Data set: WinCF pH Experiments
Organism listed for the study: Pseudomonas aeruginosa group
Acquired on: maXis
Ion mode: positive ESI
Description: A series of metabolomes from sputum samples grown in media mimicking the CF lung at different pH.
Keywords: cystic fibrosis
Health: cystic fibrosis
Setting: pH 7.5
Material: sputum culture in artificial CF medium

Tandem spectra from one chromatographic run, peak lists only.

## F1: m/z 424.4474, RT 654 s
116.068 <2>
121.098 <2>
156.143 <2>
172.167 <2>
173.158 <2>
200.197 <15>
201.200 <2>
212.237 <2>
214.217 <3>
228.227 <6>
229.229 <2>
234.167 <2>
242.254 <2>
256.087 <2>
256.261 <6>
257.259 <2>
267.150 <2>
271.134 <3>
274.276 <2>
280.297 <2>
284.287 <2>
285.307 <2>
296.337 <2>
355.367 <2>
414.480 <2>
419.143 <2>
421.164 <2>
424.447 <100>

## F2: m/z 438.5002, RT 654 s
113.133 <3>
120.043 <2>
122.058 <4>
144.136 <3>
165.050 <2>
169.166 <3>
179.077 <3>
187.230 <3>
212.237 <4>
214.248 <8>
221.108 <2>
226.251 <4>
231.117 <2>
242.285 <4>
255.286 <2>
256.281 <2>
257.214 <3>
268.284 <2>
272.281 <2>
325.315 <2>
375.989 <2>
379.420 <3>
385.347 <3>
404.297 <3>
409.992 <3>
423.469 <2>
436.429 <2>
438.501 <100>

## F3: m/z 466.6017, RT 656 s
109.112 <33>
112.127 <25>
144.158 <29>
157.160 <25>
170.220 <25>
184.108 <45>
198.220 <31>
200.226 <28>
207.145 <30>
210.120 <26>
212.269 <26>
213.264 <32>
226.287 <71>
227.282 <37>
240.299 <62>
241.200 <30>
244.299 <31>
245.221 <27>
261.293 <28>
268.334 <52>
288.222 <26>
298.800 <40>
371.354 <27>
381.296 <33>
424.387 <25>
424.512 <100>
434.513 <39>
464.479 <30>

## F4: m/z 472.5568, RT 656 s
113.066 <10>
131.088 <11>
156.016 <14>
169.156 <9>
176.092 <9>
179.096 <9>
187.077 <13>
193.070 <12>
221.180 <10>
244.148 <10>
245.308 <10>
255.163 <8>
260.205 <10>
271.143 <8>
301.172 <8>
353.373 <10>
408.008 <8>
423.949 <10>
431.291 <9>
438.892 <10>
455.063 <12>
455.216 <9>
456.481 <11>
456.515 <8>
470.005 <10>
470.443 <68>
470.524 <14>
472.557 <100>

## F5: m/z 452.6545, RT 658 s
99.129 <4>
109.133 <4>
124.848 <4>
131.115 <3>
151.188 <4>
226.264 <5>
257.041 <4>
257.765 <5>
287.063 <3>
297.237 <4>
385.247 <7>
404.365 <3>
407.361 <4>
409.422 <3>
442.202 <3>
447.031 <5>
449.321 <6>
450.519 <4>
450.654 <5>
452.655 <100>

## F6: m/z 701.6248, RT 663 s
108.003 <14>
125.028 <14>
133.127 <17>
163.052 <17>
164.059 <12>
165.066 <12>
182.070 <13>
184.128 <100>
185.135 <22>
281.334 <11>
327.324 <10>
330.367 <14>
455.392 <13>
485.569 <11>
521.376 <10>
559.647 <13>
560.659 <17>
561.692 <10>
633.680 <14>
684.438 <9>
685.651 <39>
686.643 <27>
686.711 <11>
688.026 <10>
698.882 <19>
699.853 <11>
699.899 <9>
701.629 <32>

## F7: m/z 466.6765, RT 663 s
127.084 <5>
133.129 <5>
188.177 <4>
241.008 <4>
252.253 <3>
257.072 <3>
261.200 <3>
277.930 <6>
282.205 <3>
321.695 <4>
335.314 <4>
416.357 <4>
417.226 <3>
436.110 <4>
439.213 <3>
441.783 <4>
442.695 <4>
464.006 <3>
464.521 <3>
464.662 <6>
466.676 <100>

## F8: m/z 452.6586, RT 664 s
122.928 <4>
142.164 <4>
172.193 <4>
179.001 <3>
181.212 <4>
187.104 <6>
187.172 <4>
228.252 <4>
239.969 <3>
245.087 <3>
257.969 <5>
264.844 <4>
289.192 <3>
358.292 <4>
383.757 <3>
394.068 <5>
428.361 <3>
447.447 <4>
447.489 <3>
447.897 <5>
452.658 <100>

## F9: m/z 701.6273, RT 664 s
104.107 <9>
104.136 <8>
166.147 <8>
173.076 <8>
184.131 <100>
185.141 <8>
207.190 <8>
216.121 <10>
286.291 <9>
333.413 <10>
356.180 <8>
401.344 <11>
438.539 <9>
463.472 <7>
562.697 <10>
581.114 <8>
582.471 <8>
594.776 <9>
630.802 <8>
663.664 <8>
685.655 <19>
686.658 <30>
698.674 <8>
698.808 <9>
699.689 <9>
699.762 <9>
699.808 <12>
701.629 <19>

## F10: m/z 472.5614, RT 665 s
102.085 <6>
105.086 <5>
107.105 <9>
123.832 <6>
132.127 <5>
159.132 <6>
187.884 <5>
219.203 <6>
227.288 <9>
230.285 <5>
254.309 <5>
293.337 <4>
311.197 <5>
323.156 <6>
334.361 <5>
341.274 <4>
359.272 <5>
363.395 <5>
404.415 <5>
435.488 <4>
447.387 <7>
457.523 <5>
461.063 <4>
469.411 <4>
470.464 <9>
470.532 <5>
470.662 <5>
472.561 <100>

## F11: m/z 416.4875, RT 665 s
145.063 <7>
147.139 <17>
157.122 <10>
165.084 <9>
184.102 <12>
199.169 <8>
203.093 <11>
260.846 <10>
273.182 <11>
279.115 <11>
301.189 <6>
311.337 <6>
317.261 <9>
319.176 <10>
321.140 <6>
344.207 <9>
345.160 <6>
348.332 <14>
349.338 <8>
370.160 <9>
371.287 <15>
373.261 <5>
373.334 <8>
375.299 <11>
375.789 <8>
413.379 <9>
414.349 <5>
416.489 <100>

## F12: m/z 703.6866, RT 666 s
94.076 <7>
104.123 <7>
115.137 <9>
117.147 <8>
118.104 <9>
124.107 <10>
127.128 <7>
166.105 <11>
167.118 <7>
177.136 <7>
181.134 <10>
184.103 <100>
185.103 <8>
203.141 <8>
282.313 <7>
286.228 <8>
286.349 <9>
376.390 <8>
502.564 <8>
522.669 <11>
572.656 <7>
598.667 <8>
652.111 <8>
663.553 <12>
663.587 <7>
684.797 <9>
685.567 <8>
703.680 <7>

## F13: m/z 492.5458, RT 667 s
123.115 <19>
144.118 <17>
172.094 <16>
182.126 <21>
184.206 <16>
216.131 <17>
222.086 <17>
242.252 <41>
242.286 <26>
244.260 <33>
252.270 <18>
254.283 <26>
256.264 <34>
257.251 <17>
270.314 <27>
277.176 <18>
282.314 <18>
284.293 <29>
335.710 <22>
356.115 <19>
362.018 <18>
430.924 <17>
478.073 <17>
478.537 <28>
490.313 <23>
490.497 <30>
490.537 <58>
492.549 <100>

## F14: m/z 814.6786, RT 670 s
121.084 <23>
150.099 <20>
184.074 <71>
207.996 <29>
222.896 <20>
247.248 <19>
260.158 <20>
264.268 <100>
265.274 <39>
289.199 <20>
318.233 <18>
370.385 <22>
371.371 <21>
444.344 <29>
510.569 <18>
544.057 <20>
552.607 <18>
559.831 <18>
560.488 <23>
584.435 <20>
611.286 <20>
616.602 <79>
617.451 <26>
618.614 <18>
634.618 <52>
635.622 <35>
796.678 <47>
812.633 <18>

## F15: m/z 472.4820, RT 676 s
107.087 <11>
122.090 <10>
124.042 <13>
132.103 <12>
176.113 <11>
194.896 <11>
216.120 <17>
241.268 <12>
242.263 <10>
244.275 <15>
245.068 <10>
246.280 <13>
255.302 <11>
265.103 <13>
282.307 <11>
300.282 <12>
325.308 <12>
337.166 <11>
338.755 <13>
339.341 <13>
347.270 <12>
396.331 <10>
452.503 <15>
469.528 <25>
470.252 <11>
470.326 <13>
470.376 <36>
472.477 <100>

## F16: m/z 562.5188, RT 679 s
124.085 <13>
182.186 <15>
196.115 <15>
221.051 <14>
255.301 <16>
256.256 <14>
260.170 <13>
270.271 <21>
281.769 <14>
282.274 <13>
282.317 <16>
283.319 <14>
284.296 <35>
285.295 <19>
292.058 <13>
308.333 <14>
449.217 <17>
482.522 <11>
507.503 <12>
513.472 <16>
517.441 <15>
518.549 <13>
520.600 <15>
522.552 <22>
559.615 <11>
560.506 <31>
560.595 <11>
562.523 <100>

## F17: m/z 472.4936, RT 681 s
109.104 <15>
124.093 <12>
133.115 <18>
164.109 <11>
165.052 <13>
231.253 <15>
244.256 <11>
245.193 <10>
246.269 <9>
255.281 <13>
258.278 <14>
260.284 <12>
272.318 <9>
283.324 <9>
294.299 <11>
325.366 <13>
327.226 <11>
340.321 <26>
354.144 <16>
357.229 <11>
381.426 <14>
429.278 <14>
452.517 <15>
464.193 <11>
469.532 <25>
470.390 <13>
470.530 <29>
472.496 <100>

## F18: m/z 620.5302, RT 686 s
133.083 <31>
153.125 <18>
160.118 <17>
166.090 <19>
192.183 <17>
215.172 <17>
239.146 <23>
254.279 <45>
256.271 <18>
264.261 <26>
265.265 <37>
282.267 <19>
282.310 <51>
283.271 <17>
310.322 <19>
313.270 <27>
341.293 <17>
351.376 <17>
362.299 <27>
438.517 <19>
510.550 <23>
511.556 <22>
562.520 <22>
617.511 <23>
617.574 <24>
618.313 <18>
618.591 <100>
620.533 <93>

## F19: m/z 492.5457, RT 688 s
111.115 <12>
123.123 <17>
124.086 <11>
168.169 <11>
175.093 <13>
212.237 <13>
217.264 <13>
240.270 <21>
242.280 <20>
252.259 <14>
254.285 <23>
256.246 <11>
268.298 <29>
270.311 <21>
286.332 <14>
296.337 <13>
310.315 <12>
328.196 <12>
342.221 <16>
447.306 <11>
464.515 <14>
470.808 <11>
476.176 <13>
477.483 <12>
478.540 <20>
490.513 <35>
490.965 <11>
492.546 <100>

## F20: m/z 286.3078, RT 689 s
91.055 <10>
95.973 <11>
106.062 <13>
120.076 <10>
128.090 <11>
132.092 <11>
137.089 <10>
146.060 <24>
147.066 <12>
158.079 <9>
167.914 <13>
173.092 <12>
174.053 <11>
175.062 <100>
186.053 <40>
187.165 <9>
188.069 <26>
189.072 <12>
199.100 <12>
200.085 <12>
201.085 <10>
201.872 <11>
205.089 <11>
211.936 <12>
214.084 <14>
227.089 <11>
245.174 <9>
247.080 <11>

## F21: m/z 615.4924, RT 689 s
100.110 <13>
117.070 <13>
133.078 <9>
137.135 <14>
167.156 <11>
219.114 <10>
282.316 <10>
286.305 <11>
295.219 <13>
313.274 <21>
314.277 <27>
325.025 <11>
332.246 <11>
335.278 <11>
339.312 <12>
341.299 <21>
351.272 <10>
387.043 <12>
389.283 <10>
473.954 <10>
482.544 <10>
540.496 <11>
574.530 <17>
581.513 <12>
612.641 <20>
613.110 <13>
613.351 <10>
615.494 <100>

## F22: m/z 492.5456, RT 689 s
93.071 <11>
97.108 <14>
165.078 <13>
166.096 <12>
200.193 <12>
240.270 <14>
241.271 <10>
242.280 <18>
243.290 <17>
254.282 <34>
258.280 <10>
268.308 <17>
270.310 <20>
271.321 <13>
272.299 <12>
289.138 <12>
361.164 <10>
445.408 <13>
448.505 <10>
450.452 <11>
475.279 <17>
476.380 <12>
478.521 <15>
489.520 <26>
490.478 <10>
490.523 <15>
490.534 <17>
492.546 <100>

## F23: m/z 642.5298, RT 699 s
98.103 <58>
105.037 <64>
109.102 <59>
114.090 <64>
124.086 <52>
165.121 <61>
217.101 <59>
254.284 <58>
256.215 <56>
257.256 <100>
264.265 <64>
266.261 <61>
284.272 <54>
285.285 <63>
295.313 <52>
301.138 <58>
313.272 <82>
336.245 <57>
339.303 <55>
340.336 <65>
344.226 <55>
360.252 <69>
361.296 <56>
365.139 <53>
482.520 <75>
511.557 <60>
640.592 <75>
640.629 <84>

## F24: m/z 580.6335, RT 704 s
97.097 <8>
112.089 <8>
226.919 <8>
240.266 <13>
253.809 <10>
254.281 <84>
255.296 <10>
282.184 <7>
282.314 <100>
283.318 <26>
297.332 <7>
298.316 <17>
300.252 <7>
325.331 <8>
338.369 <8>
398.305 <9>
416.353 <8>
461.668 <8>
464.506 <10>
492.549 <29>
493.556 <12>
510.568 <10>
511.560 <10>
520.581 <13>
524.529 <8>
562.599 <18>
563.598 <12>
580.635 <12>

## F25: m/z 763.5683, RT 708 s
123.113 <14>
125.092 <10>
149.068 <12>
157.000 <11>
164.006 <17>
182.153 <11>
184.073 <100>
185.075 <14>
255.249 <13>
269.248 <10>
329.352 <10>
385.166 <10>
433.381 <12>
456.533 <10>
466.531 <39>
467.529 <19>
468.540 <33>
482.523 <15>
483.528 <18>
496.554 <10>
511.567 <15>
522.625 <18>
523.624 <18>
623.543 <14>
631.495 <10>
760.861 <11>
761.484 <10>
763.568 <24>

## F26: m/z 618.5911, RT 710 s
71.985 <25>
107.103 <20>
109.099 <18>
124.108 <19>
133.088 <33>
157.103 <20>
166.098 <100>
203.085 <20>
211.193 <20>
240.001 <19>
245.106 <21>
247.204 <19>
252.151 <18>
254.309 <23>
273.191 <17>
283.255 <20>
291.235 <18>
307.179 <22>
310.285 <20>
324.305 <18>
371.318 <20>
374.377 <19>
379.269 <18>
514.442 <18>
514.496 <18>
598.567 <19>
616.510 <20>
616.563 <18>

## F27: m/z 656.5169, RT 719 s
115.087 <21>
189.107 <17>
211.248 <15>
249.134 <20>
260.175 <15>
267.261 <19>
268.303 <25>
269.288 <15>
270.317 <16>
315.143 <15>
322.318 <17>
387.251 <16>
412.323 <18>
456.523 <22>
482.523 <15>
483.523 <16>
511.573 <22>
517.439 <19>
517.471 <16>
519.847 <21>
522.611 <19>
588.526 <100>
589.533 <69>
590.532 <28>
590.680 <19>
653.464 <17>
653.520 <17>
654.607 <15>

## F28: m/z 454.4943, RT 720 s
155.151 <2>
168.876 <2>
184.207 <3>
198.218 <7>
199.225 <2>
201.201 <3>
212.231 <3>
226.250 <20>
227.251 <3>
227.282 <2>
228.233 <2>
230.248 <8>
254.237 <2>
254.282 <23>
255.285 <4>
256.276 <2>
258.278 <7>
259.274 <2>
268.288 <2>
277.081 <2>
282.310 <6>
283.307 <3>
286.313 <3>
436.485 <12>
437.487 <9>
438.484 <2>
452.479 <9>
454.494 <100>

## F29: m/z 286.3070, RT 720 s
121.036 <17>
142.157 <19>
143.066 <17>
144.047 <13>
146.063 <65>
171.084 <14>
174.054 <15>
175.062 <100>
176.066 <15>
180.076 <13>
186.054 <46>
188.068 <26>
189.080 <19>
194.893 <14>
199.142 <14>
200.071 <17>
215.087 <16>
217.106 <12>
226.122 <15>
226.191 <23>
227.086 <15>
227.109 <18>
227.145 <13>
230.109 <12>
242.142 <27>
243.124 <15>
243.161 <17>
244.117 <20>

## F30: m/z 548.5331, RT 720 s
124.104 <19>
135.113 <21>
151.149 <24>
166.852 <24>
195.004 <20>
236.236 <22>
237.237 <21>
252.264 <68>
264.265 <100>
266.282 <23>
267.305 <21>
270.311 <31>
282.270 <39>
282.307 <40>
287.113 <22>
296.371 <22>
298.294 <20>
324.283 <22>
331.232 <22>
421.261 <21>
492.543 <56>
493.542 <23>
499.198 <22>
510.565 <20>
545.506 <20>
545.577 <36>
546.570 <37>
546.600 <40>
